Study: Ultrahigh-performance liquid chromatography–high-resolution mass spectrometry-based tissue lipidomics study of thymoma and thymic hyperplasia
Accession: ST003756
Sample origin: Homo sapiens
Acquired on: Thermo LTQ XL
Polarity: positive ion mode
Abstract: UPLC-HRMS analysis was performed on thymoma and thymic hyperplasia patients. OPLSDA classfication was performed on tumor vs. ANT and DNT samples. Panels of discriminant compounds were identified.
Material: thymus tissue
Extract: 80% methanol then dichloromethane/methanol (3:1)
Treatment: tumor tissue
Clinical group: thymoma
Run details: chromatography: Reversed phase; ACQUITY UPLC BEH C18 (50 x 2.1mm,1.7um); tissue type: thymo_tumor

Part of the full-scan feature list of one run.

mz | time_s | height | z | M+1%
113.107 | 7 | 7.4e4 | - | -
115.122 | 8 | 6.2e4 | - | -
151.096 | 11 | 8.3e3 | - | -
318.299 | 12 | 5.7e3 | - | -
113.107 | 14 | 7.8e4 | - | -
115.122 | 14 | 6.8e4 | - | -
111.091 | 14 | 5.5e4 | - | -
117.138 | 15 | 3.9e4 | - | -
171.149 | 18 | 4.2e4 | - | -
116.143 | 20 | 3.5e4 | - | -
121.122 | 27 | 8.8e4 | - | -
384.346 | 27 | 7.3e4 | 1 | 18
488.393 | 27 | 8.2e3 | - | -
400.167 | 29 | 4.0e4 | - | -
563.720 | 29 | 1.0e4 | - | -
527.207 | 30 | 5.6e4 | 2 | 76
451.177 | 30 | 2.0e4 | 2 | 76
455.036 | 30 | 1.2e4 | - | -
354.646 | 30 | 8.1e3 | - | -
437.233 | 31 | 6.4e4 | - | -
218.138 | 31 | 5.6e4 | - | -
389.255 | 31 | 5.6e4 | - | -
248.149 | 31 | 4.2e4 | - | -
232.154 | 31 | 3.8e4 | - | -
564.355 | 31 | 3.8e4 | - | -
527.215 | 31 | 2.7e4 | - | -
216.063 | 31 | 2.7e4 | - | -
533.705 | 31 | 2.5e4 | - | -
522.200 | 31 | 1.5e4 | - | -
380.148 | 32 | 9.0e4 | 1 | 21
541.258 | 32 | 7.3e4 | 1 | 18
352.153 | 32 | 6.6e4 | - | -
166.122 | 32 | 5.0e4 | - | -
585.285 | 32 | 4.2e4 | - | -
196.801 | 32 | 4.2e4 | - | -
212.149 | 32 | 3.8e4 | - | -
317.240 | 32 | 3.7e4 | - | -
481.258 | 32 | 3.4e4 | - | -
154.072 | 32 | 3.1e4 | - | -
283.174 | 32 | 3.0e4 | - | -
160.133 | 32 | 2.9e4 | - | -
199.991 | 32 | 2.8e4 | - | -
608.381 | 32 | 2.7e4 | - | -
509.194 | 32 | 1.8e4 | - | -
150.112 | 32 | 1.8e4 | - | -
629.311 | 32 | 1.7e4 | - | -
182.103 | 32 | 1.7e4 | - | -
348.148 | 32 | 1.5e4 | - | -
528.717 | 32 | 1.5e4 | - | -
128.017 | 32 | 1.4e4 | - | -
965.723 | 32 | 1.4e4 | - | -
625.316 | 32 | 1.3e4 | - | -
196.722 | 32 | 1.2e4 | - | -
241.433 | 32 | 9.9e3 | - | -
648.411 | 32 | 9.6e3 | - | -
159.028 | 33 | 8.4e4 | - | -
185.959 | 33 | 6.1e4 | - | -
454.210 | 33 | 5.0e4 | - | -
156.042 | 33 | 3.9e4 | - | -
170.032 | 33 | 3.8e4 | - | -
198.689 | 33 | 3.1e4 | - | -
393.214 | 33 | 3.0e4 | - | -
310.912 | 33 | 2.9e4 | - | -
204.119 | 33 | 2.9e4 | - | -
241.154 | 33 | 2.9e4 | - | -
204.128 | 33 | 2.5e4 | - | -
169.986 | 33 | 2.4e4 | - | -
432.287 | 33 | 2.3e4 | - | -
120.101 | 33 | 2.0e4 | - | -
794.747 | 33 | 1.9e4 | - | -
118.088 | 33 | 1.9e4 | - | -
436.170 | 33 | 1.8e4 | - | -
363.159 | 33 | 1.6e4 | - | -
450.169 | 33 | 1.5e4 | - | -
284.098 | 33 | 1.4e4 | - | -
482.688 | 33 | 1.4e4 | - | -
176.999 | 33 | 1.4e4 | - | -
618.065 | 33 | 1.3e4 | - | -
240.180 | 33 | 1.3e4 | - | -
337.907 | 33 | 1.2e4 | - | -
265.112 | 33 | 1.1e4 | - | -
196.882 | 33 | 1.0e4 | - | -
195.122 | 33 | 8.8e4 | - | -
356.184 | 33 | 5.9e4 | 1 | 24
112.895 | 33 | 5.6e4 | - | -
326.886 | 33 | 5.0e4 | - | -
192.910 | 33 | 4.4e4 | - | -
307.043 | 33 | 3.9e4 | - | -
283.741 | 33 | 3.6e4 | - | -
262.238 | 33 | 3.4e4 | - | -
133.060 | 33 | 3.3e4 | - | -
205.097 | 33 | 2.8e4 | - | -
201.933 | 33 | 2.6e4 | - | -
464.184 | 33 | 2.4e4 | 1 | 46
176.935 | 33 | 2.3e4 | - | -
556.210 | 33 | 2.1e4 | - | -
328.232 | 33 | 2.1e4 | - | -
455.186 | 33 | 2.1e4 | - | -
340.156 | 33 | 1.9e4 | - | -
172.133 | 33 | 1.9e4 | - | -
532.697 | 33 | 1.6e4 | 2 | 106
534.206 | 33 | 1.6e4 | 2 | 67
229.154 | 33 | 1.4e4 | - | -
581.290 | 33 | 1.4e4 | - | -
579.225 | 33 | 1.2e4 | - | -
162.106 | 33 | 1.2e4 | - | -
114.892 | 33 | 1.1e4 | - | -
602.251 | 34 | 7.1e4 | 1 | 53
633.236 | 34 | 3.2e4 | 1 | 39
342.860 | 34 | 3.0e4 | - | -
588.236 | 34 | 3.0e4 | - | -
482.696 | 34 | 3.0e4 | 2 | 47
693.305 | 34 | 2.7e4 | - | -
158.117 | 34 | 2.5e4 | - | -
258.899 | 34 | 2.1e4 | - | -
189.052 | 34 | 1.6e4 | - | -
284.206 | 34 | 1.6e4 | - | -
186.148 | 34 | 1.4e4 | - | -
572.728 | 34 | 1.3e4 | - | -
578.220 | 34 | 1.2e4 | - | -
400.669 | 34 | 1.1e4 | - | -
258.109 | 34 | 1.1e4 | - | -
489.192 | 34 | 1.0e4 | - | -
207.998 | 34 | 9.3e3 | - | -
242.925 | 34 | 9.2e3 | - | -
571.216 | 34 | 8.4e3 | - | -
100.075 | 35 | 8.0e4 | - | -
106.950 | 35 | 7.4e4 | - | -
409.161 | 35 | 7.2e4 | - | -
693.293 | 35 | 5.9e4 | 1 | 36
106.049 | 35 | 5.2e4 | - | -
555.226 | 35 | 4.9e4 | - | -
290.268 | 35 | 4.6e4 | - | -
323.128 | 35 | 3.2e4 | - | -
165.102 | 35 | 2.7e4 | - | -
130.049 | 35 | 2.3e4 | - | -
516.335 | 35 | 2.1e4 | - | -
198.691 | 35 | 2.1e4 | - | -
471.162 | 35 | 1.7e4 | - | -
454.199 | 35 | 1.7e4 | - | -
514.201 | 35 | 1.3e4 | - | -
217.166 | 35 | 1.1e4 | - | -
540.218 | 35 | 1.1e4 | - | -
1142.260 | 35 | 9.6e3 | - | -
147.112 | 36 | 4.5e4 | - | -
196.803 | 36 | 4.3e4 | - | -
287.244 | 36 | 4.1e4 | - | -
556.229 | 36 | 3.0e4 | - | -
544.360 | 36 | 2.5e4 | 1 | 33
228.196 | 36 | 2.4e4 | - | -
512.273 | 36 | 1.8e4 | - | -
578.722 | 36 | 1.7e4 | - | -
214.180 | 36 | 1.7e4 | - | -
641.264 | 36 | 1.5e4 | - | -
198.696 | 36 | 1.3e4 | - | -
180.102 | 36 | 1.0e4 | - | -
617.243 | 36 | 9.9e3 | - | -
175.119 | 37 | 8.0e4 | - | -
255.149 | 37 | 2.7e4 | - | -
242.211 | 37 | 2.5e4 | - | -
134.044 | 37 | 1.8e4 | - | -
546.303 | 37 | 1.5e4 | - | -
604.247 | 37 | 1.4e4 | - | -
149.064 | 37 | 1.3e4 | - | -
504.257 | 37 | 1.1e4 | - | -
213.102 | 37 | 1.1e4 | - | -
113.293 | 37 | 1.1e4 | - | -
315.348 | 37 | 9.5e3 | - | -
818.407 | 38 | 5.1e4 | 1 | 52
274.262 | 38 | 4.3e4 | - | -
460.280 | 38 | 4.0e4 | - | -
273.493 | 38 | 2.9e4 | - | -
307.120 | 38 | 2.3e4 | - | -
108.060 | 38 | 1.8e4 | - | -
576.313 | 38 | 1.5e4 | - | -
195.091 | 38 | 1.4e4 | - | -
192.138 | 38 | 1.2e4 | - | -
449.664 | 38 | 9.7e3 | - | -
1111.624 | 38 | 7.2e3 | - | -
646.269 | 39 | 7.2e4 | 1 | 41
478.319 | 39 | 3.3e4 | 1 | 43
309.123 | 39 | 2.9e4 | - | -
660.443 | 39 | 2.7e4 | 1 | 47
270.315 | 39 | 2.6e4 | - | -
198.687 | 39 | 2.5e4 | - | -
724.278 | 39 | 1.9e4 | - | -
476.262 | 39 | 1.8e4 | - | -
483.246 | 39 | 1.8e4 | - | -
406.350 | 39 | 1.7e4 | - | -
619.258 | 39 | 1.6e4 | - | -
209.107 | 39 | 1.5e4 | - | -
286.133 | 39 | 1.4e4 | - | -
542.285 | 39 | 1.3e4 | - | -
312.252 | 39 | 1.1e4 | - | -
624.746 | 39 | 1.1e4 | - | -
532.287 | 39 | 9.8e3 | - | -
708.274 | 39 | 6.9e3 | - | -
871.325 | 40 | 7.1e4 | 1 | 56
196.800 | 40 | 4.4e4 | - | -
542.428 | 40 | 3.3e4 | - | -
851.376 | 40 | 2.6e4 | - | -
275.282 | 40 | 2.4e4 | - | -
962.366 | 40 | 2.1e4 | 1 | 93
560.333 | 40 | 1.3e4 | - | -
291.242 | 40 | 1.2e4 | - | -
110.059 | 40 | 1.2e4 | - | -
618.324 | 40 | 1.2e4 | - | -
528.267 | 40 | 1.0e4 | - | -
544.299 | 40 | 1.0e4 | - | -
115.068 | 40 | 9.3e3 | - | -
481.687 | 41 | 8.8e4 | 2 | 74
540.304 | 41 | 6.7e4 | 1 | 36
316.284 | 41 | 5.8e4 | - | -
198.684 | 41 | 2.6e4 | - | -
288.289 | 41 | 2.0e4 | - | -
307.143 | 41 | 1.9e4 | - | -
794.729 | 41 | 1.9e4 | - | -
474.282 | 41 | 1.5e4 | - | -
296.117 | 41 | 1.5e4 | - | -
534.280 | 41 | 1.5e4 | - | -
613.268 | 41 | 1.1e4 | - | -
706.268 | 41 | 7.4e4 | 1 | 54
304.299 | 41 | 7.4e4 | 1 | 16
286.310 | 41 | 7.2e4 | - | -
281.128 | 41 | 5.7e4 | - | -
382.403 | 41 | 2.9e4 | - | -
398.151 | 41 | 2.6e4 | 2 | 43
170.096 | 41 | 1.2e4 | - | -
198.681 | 41 | 1.2e4 | - | -
735.340 | 41 | 1.1e4 | - | -
314.268 | 41 | 8.4e3 | - | -
518.285 | 42 | 2.1e4 | - | -
795.293 | 42 | 1.9e4 | - | -
343.295 | 42 | 1.4e4 | - | -
271.123 | 42 | 1.3e4 | - | -
748.415 | 42 | 1.2e4 | - | -
170.066 | 42 | 8.0e3 | - | -
278.247 | 43 | 8.4e4 | - | -
256.263 | 43 | 4.7e4 | - | -
364.143 | 43 | 3.4e4 | - | -
384.418 | 43 | 2.0e4 | - | -
354.646 | 43 | 1.9e4 | - | -
268.227 | 43 | 1.5e4 | - | -
450.203 | 43 | 1.3e4 | - | -
338.128 | 43 | 1.2e4 | - | -
112.086 | 43 | 1.1e4 | - | -
763.488 | 43 | 9.9e3 | - | -
313.285 | 43 | 8.8e3 | - | -
446.189 | 43 | 6.4e3 | - | -
294.242 | 44 | 6.2e4 | 1 | 14
436.267 | 44 | 5.2e4 | - | -
280.248 | 44 | 4.8e4 | - | -
723.294 | 44 | 4.2e4 | 1 | 43
339.300 | 44 | 3.1e4 | - | -
294.206 | 44 | 3.0e4 | - | -
174.160 | 44 | 2.9e4 | - | -
390.356 | 44 | 2.8e4 | - | -
631.257 | 44 | 2.5e4 | 1 | 53
145.169 | 44 | 2.2e4 | - | -
460.254 | 44 | 2.0e4 | - | -
322.237 | 44 | 1.9e4 | - | -
324.274 | 44 | 1.2e4 | - | -
182.103 | 44 | 1.2e4 | - | -
359.326 | 44 | 1.1e4 | - | -
741.475 | 44 | 9.9e3 | - | -
737.308 | 44 | 9.4e3 | - | -
357.311 | 44 | 7.5e3 | - | -
314.128 | 45 | 4.4e4 | - | -
542.321 | 45 | 4.4e4 | - | -
175.001 | 45 | 3.2e4 | - | -
369.347 | 45 | 1.7e4 | - | -
442.257 | 45 | 1.5e4 | - | -
320.255 | 45 | 1.4e4 | - | -
156.076 | 45 | 1.4e4 | - | -
116.143 | 45 | 1.3e4 | - | -
527.209 | 45 | 1.3e4 | - | -
796.297 | 45 | 1.2e4 | - | -
263.222 | 45 | 9.6e3 | - | -
332.119 | 45 | 9.1e3 | - | -
678.212 | 45 | 8.5e3 | - | -
570.281 | 45 | 8.2e3 | - | -
638.328 | 46 | 7.5e4 | 1 | 24
528.216 | 46 | 7.2e4 | 1 | 30
797.310 | 46 | 6.9e4 | 1 | 47
443.672 | 46 | 5.6e4 | 2 | 55
399.159 | 46 | 2.2e4 | - | -
270.243 | 46 | 2.1e4 | - | -
315.300 | 46 | 1.9e4 | - | -
546.280 | 46 | 1.8e4 | - | -
111.091 | 46 | 1.7e4 | - | -
354.408 | 46 | 1.6e4 | - | -
620.433 | 46 | 1.4e4 | - | -
297.289 | 46 | 1.1e4 | - | -
397.199 | 46 | 1.0e4 | - | -
314.341 | 46 | 8.1e3 | - | -
572.728 | 46 | 7.7e3 | - | -
664.161 | 46 | 7.5e3 | - | -
258.279 | 47 | 4.8e4 | - | -
532.382 | 47 | 4.0e4 | 1 | 23
576.408 | 47 | 2.5e4 | - | -
324.216 | 47 | 1.9e4 | - | -
380.278 | 47 | 1.6e4 | - | -
886.335 | 47 | 1.5e4 | - | -
356.185 | 47 | 6.9e3 | - | -
488.357 | 48 | 8.4e4 | 1 | 24
369.417 | 48 | 4.6e4 | - | -
352.248 | 48 | 4.0e4 | - | -
317.114 | 48 | 3.4e4 | - | -
564.246 | 48 | 2.5e4 | - | -
548.271 | 48 | 2.3e4 | - | -
318.240 | 48 | 2.2e4 | - | -
427.066 | 48 | 2.1e4 | - | -
509.285 | 48 | 1.9e4 | - | -
472.361 | 48 | 1.8e4 | - | -
396.331 | 48 | 1.4e4 | - | -
298.180 | 48 | 1.3e4 | - | -
476.275 | 48 | 1.0e4 | - | -
198.697 | 48 | 9.8e3 | - | -
440.356 | 48 | 9.4e3 | - | -
572.294 | 48 | 8.6e3 | - | -
416.266 | 48 | 6.0e3 | - | -
406.137 | 49 | 5.6e4 | - | -
1069.621 | 49 | 4.9e4 | 1 | 52
369.439 | 49 | 4.2e4 | - | -
416.335 | 49 | 3.4e4 | - | -
198.688 | 49 | 2.5e4 | - | -
1051.574 | 49 | 2.2e4 | - | -
421.233 | 49 | 2.1e4 | - | -
390.109 | 49 | 2.1e4 | - | -
428.336 | 49 | 1.8e4 | - | -
352.305 | 49 | 1.7e4 | - | -
465.260 | 49 | 1.7e4 | - | -
794.749 | 49 | 1.6e4 | - | -
484.382 | 49 | 1.4e4 | - | -
499.244 | 49 | 1.4e4 | - | -
958.540 | 49 | 1.1e4 | - | -
205.085 | 49 | 7.3e3 | - | -
228.196 | 49 | 6.1e3 | - | -
582.293 | 50 | 8.4e4 | 1 | 20
502.316 | 50 | 5.6e4 | 1 | 50
468.307 | 50 | 4.6e4 | 1 | 24
196.796 | 50 | 3.9e4 | - | -
502.245 | 50 | 3.5e4 | - | -
502.228 | 50 | 2.9e4 | - | -
566.319 | 50 | 2.8e4 | 1 | 41
502.339 | 50 | 2.4e4 | - | -
479.319 | 50 | 2.3e4 | - | -
502.220 | 50 | 1.9e4 | - | -
545.320 | 50 | 1.5e4 | - | -
172.115 | 50 | 1.4e4 | - | -
424.340 | 50 | 1.3e4 | - | -
678.474 | 50 | 1.3e4 | - | -
371.362 | 50 | 1.3e4 | - | -
448.340 | 50 | 1.2e4 | - | -
590.424 | 50 | 2.4e4 | - | -
1053.589 | 50 | 2.4e4 | - | -
442.351 | 50 | 2.1e4 | - | -
484.278 | 50 | 2.0e4 | 1 | 32
1087.667 | 50 | 1.8e4 | - | -
136.086 | 50 | 1.5e4 | - | -
489.695 | 50 | 1.1e4 | - | -
494.683 | 50 | 1.0e4 | - | -
618.113 | 50 | 1.0e4 | - | -
125.825 | 50 | 9.5e3 | - | -
1142.258 | 50 | 8.7e3 | - | -
510.291 | 50 | 8.3e3 | - | -
111.511 | 51 | 8.7e4 | - | -
524.273 | 51 | 8.3e4 | 1 | 18
452.276 | 51 | 4.6e4 | 1 | 19
1021.621 | 51 | 4.6e4 | 1 | 59
1071.639 | 51 | 4.3e4 | 1 | 79
572.254 | 51 | 3.5e4 | 1 | 30
308.279 | 51 | 3.0e4 | - | -
125.574 | 51 | 2.9e4 | - | -
361.273 | 51 | 2.5e4 | - | -
546.396 | 51 | 2.4e4 | - | -
634.449 | 51 | 1.8e4 | - | -
342.372 | 51 | 1.6e4 | - | -
308.294 | 51 | 1.5e4 | - | -
382.439 | 51 | 1.4e4 | - | -
995.610 | 51 | 1.4e4 | - | -
390.320 | 51 | 1.2e4 | - | -
1025.562 | 51 | 8.0e3 | - | -
196.878 | 51 | 7.3e3 | - | -
241.452 | 51 | 7.1e3 | - | -
374.362 | 52 | 6.6e4 | 1 | 14
979.574 | 52 | 5.4e4 | 1 | 54
503.312 | 52 | 3.7e4 | 1 | 43
503.275 | 52 | 2.9e4 | - | -
324.289 | 52 | 2.7e4 | - | -
890.367 | 52 | 2.0e4 | 1 | 77
558.293 | 52 | 1.9e4 | - | -
398.231 | 52 | 1.4e4 | - | -
458.346 | 52 | 1.3e4 | - | -
398.325 | 52 | 1.3e4 | - | -
359.149 | 52 | 1.0e4 | - | -
820.595 | 52 | 8.8e3 | - | -
468.367 | 52 | 8.7e3 | - | -
287.222 | 52 | 8.7e3 | - | -
132.078 | 52 | 8.6e3 | - | -
